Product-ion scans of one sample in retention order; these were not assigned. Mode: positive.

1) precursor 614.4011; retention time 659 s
227.1991 : 6
255.2311 : 3
283.2624 : 7
284.2664 : 3
614.4009 : 100

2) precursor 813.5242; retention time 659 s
146.9814 : 6
184.0737 : 20
227.2009 : 14
255.2327 : 6
311.2951 : 13
627.5301 : 5
751.5269 : 5
810.5998 : 11
811.6061 : 6
813.5246 : 100

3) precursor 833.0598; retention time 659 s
89.0583 : 7
133.0855 : 19
184.0749 : 11
227.2020 : 80
228.2028 : 11
255.2317 : 25
283.2647 : 39
311.2946 : 100
312.2984 : 21
313.2992 : 7

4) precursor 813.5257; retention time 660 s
146.9825 : 8
184.0737 : 16
227.2006 : 13
255.2326 : 4
283.2648 : 6
311.2948 : 13
751.5295 : 5
810.5969 : 8
811.6010 : 4
813.5257 : 100

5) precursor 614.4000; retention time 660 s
227.2012 : 5
262.2484 : 4
283.2684 : 7
311.2971 : 6
614.4015 : 100

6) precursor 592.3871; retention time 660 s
227.1982 : 3
236.2470 : 3
283.2638 : 5
310.3150 : 2
592.3872 : 100

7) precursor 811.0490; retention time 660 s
146.9819 : 23
184.0742 : 100
227.2010 : 42
255.2318 : 17
283.2632 : 20
311.2950 : 62
312.2993 : 11
627.5319 : 21
751.5247 : 30
808.5697 : 12

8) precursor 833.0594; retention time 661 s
133.0848 : 7
183.1744 : 8
184.0736 : 23
227.2014 : 76
228.2055 : 10
255.2335 : 23
283.2620 : 22
311.2959 : 100
312.2961 : 25
747.9850 : 10

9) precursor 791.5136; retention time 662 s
146.9820 : 5
184.0735 : 100
185.0772 : 8
311.2923 : 3
729.4854 : 6
730.4859 : 3
788.5638 : 5
788.6141 : 9
789.6144 : 7
791.5135 : 25

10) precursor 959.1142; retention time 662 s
171.1366 : 5
199.1694 : 17
200.1754 : 3
227.2012 : 30
228.2030 : 3
255.2318 : 6
956.1255 : 3
956.5739 : 2
956.6337 : 4
959.1122 : 100

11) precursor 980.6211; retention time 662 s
171.1381 : 10
183.1754 : 2
199.1712 : 9
227.2005 : 32
228.2012 : 8
255.2339 : 16
256.2330 : 2
978.1412 : 7
978.6575 : 3
980.6251 : 100

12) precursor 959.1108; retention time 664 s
171.1399 : 7
172.1434 : 2
199.1705 : 12
227.2010 : 23
228.2046 : 6
255.2324 : 11
956.1396 : 2
956.6334 : 4
957.1221 : 2
959.1116 : 100

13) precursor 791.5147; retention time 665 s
146.9813 : 6
184.0736 : 100
185.0767 : 7
729.4859 : 8
730.4875 : 5
788.5603 : 6
788.6183 : 12
789.5612 : 6
789.6174 : 6
791.5146 : 18

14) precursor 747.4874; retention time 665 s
184.0732 : 100
185.0759 : 8
311.2962 : 6
361.2745 : 7
389.3045 : 8
603.5340 : 15
604.5402 : 9
744.5884 : 7
745.5912 : 7
747.4877 : 45

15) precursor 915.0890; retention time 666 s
171.1390 : 6
183.1727 : 2
199.1693 : 11
227.2003 : 27
228.2049 : 5
255.2321 : 6
836.0420 : 2
912.5928 : 5
913.1107 : 2
915.0861 : 100

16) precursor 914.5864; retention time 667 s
171.1387 : 8
199.1693 : 10
227.2014 : 25
228.2026 : 5
255.2332 : 8
256.2360 : 3
305.9813 : 3
912.1053 : 4
912.5959 : 3
914.5878 : 100

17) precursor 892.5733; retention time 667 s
171.1378 : 4
199.1688 : 12
200.1734 : 3
227.2018 : 29
228.2014 : 4
255.2304 : 6
649.4075 : 2
889.5126 : 2
890.5883 : 3
892.5717 : 100

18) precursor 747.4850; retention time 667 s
184.0733 : 100
185.0759 : 6
361.2747 : 5
389.3026 : 8
603.5338 : 17
604.5381 : 9
744.5872 : 11
745.5982 : 4
747.4864 : 31

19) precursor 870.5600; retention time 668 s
171.1345 : 3
184.0737 : 5
199.1702 : 14
227.2018 : 31
228.2039 : 3
255.2297 : 7
867.7044 : 13
868.5882 : 3
868.7055 : 9
870.5605 : 100

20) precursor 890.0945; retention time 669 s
171.1381 : 18
183.1732 : 7
199.1703 : 26
200.1713 : 8
227.2012 : 100
228.2042 : 14
255.2327 : 29
283.2600 : 7
305.9813 : 17
888.4895 : 17

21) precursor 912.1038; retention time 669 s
133.0832 : 12
171.1374 : 55
199.1682 : 48
227.2023 : 100
228.2048 : 19
255.2316 : 74
305.9817 : 18
827.0228 : 12
909.5562 : 13
912.1050 : 22

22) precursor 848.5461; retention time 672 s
146.9812 : 3
171.1414 : 7
199.1693 : 8
227.2011 : 21
228.2060 : 3
255.2279 : 8
597.4846 : 3
780.5516 : 9
781.5651 : 6
848.5464 : 100

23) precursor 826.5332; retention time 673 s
155.1457 : 3
184.0732 : 14
199.1681 : 10
227.2017 : 19
228.2060 : 4
255.2335 : 8
685.5944 : 3
824.5262 : 3
826.5309 : 100

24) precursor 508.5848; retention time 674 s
282.2796 : 6
506.5289 : 12
508.5830 : 100

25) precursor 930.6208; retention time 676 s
417.2405 : 4
475.2904 : 8
649.4067 : 4
707.4636 : 4
765.4896 : 6
823.5469 : 4
848.5448 : 10
849.0411 : 6
928.6515 : 4
930.6183 : 100

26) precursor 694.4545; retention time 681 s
227.1995 : 13
255.2316 : 6
283.2656 : 4
311.2938 : 9
312.2970 : 3
691.7642 : 2
694.4541 : 100

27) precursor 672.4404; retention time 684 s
227.2016 : 12
228.2069 : 2
283.2634 : 3
311.2934 : 11
312.2953 : 3
670.4130 : 2
672.4421 : 100

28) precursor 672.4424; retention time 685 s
227.2019 : 12
228.2047 : 4
311.2961 : 12
312.2995 : 6
669.4283 : 6
669.9296 : 4
670.7609 : 3
672.4434 : 100

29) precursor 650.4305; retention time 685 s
227.2022 : 7
255.2332 : 4
264.2700 : 2
311.2953 : 9
647.4243 : 10
647.7556 : 10
648.1032 : 29
648.4405 : 30
648.7730 : 17
650.4283 : 100

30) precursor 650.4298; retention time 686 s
227.1998 : 8
311.2935 : 7
312.2952 : 2
337.1069 : 2
647.4241 : 12
647.7535 : 15
648.1034 : 31
648.4424 : 35
648.7775 : 20
650.4292 : 100

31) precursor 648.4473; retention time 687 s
227.2001 : 24
228.2032 : 5
264.2652 : 8
311.2964 : 20
312.3000 : 7
645.5477 : 7
648.4416 : 100

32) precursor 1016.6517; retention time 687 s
183.1708 : 4
199.1690 : 8
227.1999 : 49
228.2047 : 6
255.2322 : 8
283.2650 : 3
937.5931 : 7
938.1092 : 8
1014.1628 : 6
1016.6516 : 100

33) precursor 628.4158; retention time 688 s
227.1996 : 4
311.2964 : 4
312.2934 : 3
315.2316 : 2
625.4088 : 2
628.4141 : 100

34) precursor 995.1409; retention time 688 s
199.1678 : 4
227.2004 : 31
228.2055 : 5
255.2303 : 4
915.5908 : 11
916.0924 : 9
916.6005 : 3
992.1521 : 3
992.6680 : 5
995.1381 : 100

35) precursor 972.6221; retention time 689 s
199.1716 : 4
227.2009 : 42
228.2054 : 5
255.2335 : 3
893.5720 : 10
894.0787 : 8
894.5876 : 3
970.1539 : 4
970.6381 : 4
972.6243 : 100

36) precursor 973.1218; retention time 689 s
199.1706 : 4
227.2001 : 29
228.2042 : 3
255.2322 : 4
893.5797 : 6
894.0797 : 6
970.1526 : 5
970.6466 : 4
971.1306 : 4
973.1256 : 100

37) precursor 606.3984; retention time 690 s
605.4167 : 7
606.3994 : 100
606.6620 : 5
606.8413 : 5

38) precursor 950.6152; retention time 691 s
146.9828 : 3
183.1738 : 4
199.1668 : 3
227.2012 : 38
228.2051 : 5
255.2318 : 3
780.5486 : 3
871.5706 : 7
872.0750 : 5
950.6151 : 100

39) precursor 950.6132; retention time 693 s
199.1718 : 3
227.2011 : 39
228.2016 : 6
255.2300 : 5
780.5472 : 6
781.5426 : 3
871.5722 : 4
872.0712 : 3
948.6421 : 5
950.6124 : 100

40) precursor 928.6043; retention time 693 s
199.1690 : 2
227.1999 : 31
228.2068 : 3
255.2314 : 4
849.5573 : 4
850.0593 : 4
850.5419 : 2
926.1322 : 3
926.6127 : 3
928.6000 : 100

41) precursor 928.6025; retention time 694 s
199.1658 : 2
227.2009 : 30
228.2036 : 4
255.2314 : 4
575.5010 : 2
758.5829 : 3
849.5515 : 2
926.1220 : 3
926.6311 : 3
928.6017 : 100

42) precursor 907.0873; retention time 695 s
183.1720 : 3
199.1691 : 3
227.2012 : 28
228.2048 : 5
255.2337 : 5
827.5339 : 4
828.0428 : 4
904.6065 : 3
905.5826 : 2
907.0876 : 100

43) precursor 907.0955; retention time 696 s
183.1773 : 3
227.2007 : 40
228.2047 : 7
255.2279 : 3
256.2361 : 2
487.3240 : 3
827.5490 : 2
828.0509 : 3
904.6088 : 2
907.0889 : 100

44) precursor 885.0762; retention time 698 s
227.2011 : 29
228.2049 : 5
305.9800 : 3
881.4805 : 3
885.0760 : 100

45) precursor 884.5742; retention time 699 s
183.1679 : 2
199.1763 : 2
227.2007 : 26
228.2029 : 7
255.2310 : 4
305.9821 : 2
306.9843 : 2
881.5649 : 2
882.5856 : 3
884.5739 : 100

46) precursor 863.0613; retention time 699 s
227.2003 : 26
228.2022 : 5
255.2322 : 3
783.5175 : 2
860.5598 : 3
863.0621 : 100

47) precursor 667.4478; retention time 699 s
311.2975 : 6
481.3054 : 11
533.3203 : 6
667.4497 : 100

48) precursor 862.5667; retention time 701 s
109.1027 : 3
199.1735 : 7
227.2012 : 29
228.2029 : 6
255.2321 : 3
859.5831 : 2
862.5601 : 100

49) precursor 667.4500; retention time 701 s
175.1337 : 6
452.2864 : 4
475.2771 : 5
667.4453 : 100

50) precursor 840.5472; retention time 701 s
184.0733 : 3
199.1696 : 4
227.2012 : 21
228.2022 : 5
722.4764 : 3
840.5504 : 100

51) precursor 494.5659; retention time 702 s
492.5511 : 19
494.5671 : 100

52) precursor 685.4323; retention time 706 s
683.4793 : 4
685.4362 : 100

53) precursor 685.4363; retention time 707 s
609.4053 : 1
685.4360 : 100

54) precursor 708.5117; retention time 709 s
439.2028 : 9
495.2655 : 62
496.2714 : 16
551.3282 : 100
552.3315 : 29
607.3904 : 96
608.3965 : 39
663.4525 : 92
664.4567 : 42
665.4632 : 8

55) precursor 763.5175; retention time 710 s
101.0711 : 74
102.0759 : 4
164.0085 : 4
184.0737 : 100
185.0766 : 10
603.5355 : 4
625.5219 : 4
723.4925 : 3

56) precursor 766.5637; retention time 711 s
101.0712 : 7
164.0089 : 10
184.0731 : 100
185.0778 : 6
603.5414 : 5
625.5138 : 8
626.5145 : 4
627.5331 : 5
723.4943 : 4
766.5621 : 15

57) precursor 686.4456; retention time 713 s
184.0753 : 4
417.2452 : 6
452.2842 : 7
481.8067 : 5
533.3239 : 5
671.4555 : 5
686.4479 : 100

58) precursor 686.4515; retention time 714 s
365.7347 : 4
452.2896 : 5
475.2839 : 5
510.8324 : 4
670.7875 : 7
683.4390 : 7
686.4487 : 100

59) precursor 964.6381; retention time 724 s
199.1696 : 4
227.2020 : 27
255.2329 : 14
796.5228 : 4
885.5805 : 5
960.6370 : 3
964.6298 : 100

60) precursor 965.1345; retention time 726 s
227.2005 : 20
228.2062 : 3
255.2323 : 9
256.2387 : 2
886.0979 : 3
930.1063 : 2
962.1676 : 3
962.6511 : 2
965.1321 : 100

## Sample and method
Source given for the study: food metagenome
MS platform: maXis
Method: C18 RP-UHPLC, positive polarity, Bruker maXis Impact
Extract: ethanol
Study: GFOP - Food - Plate5 meat
Repository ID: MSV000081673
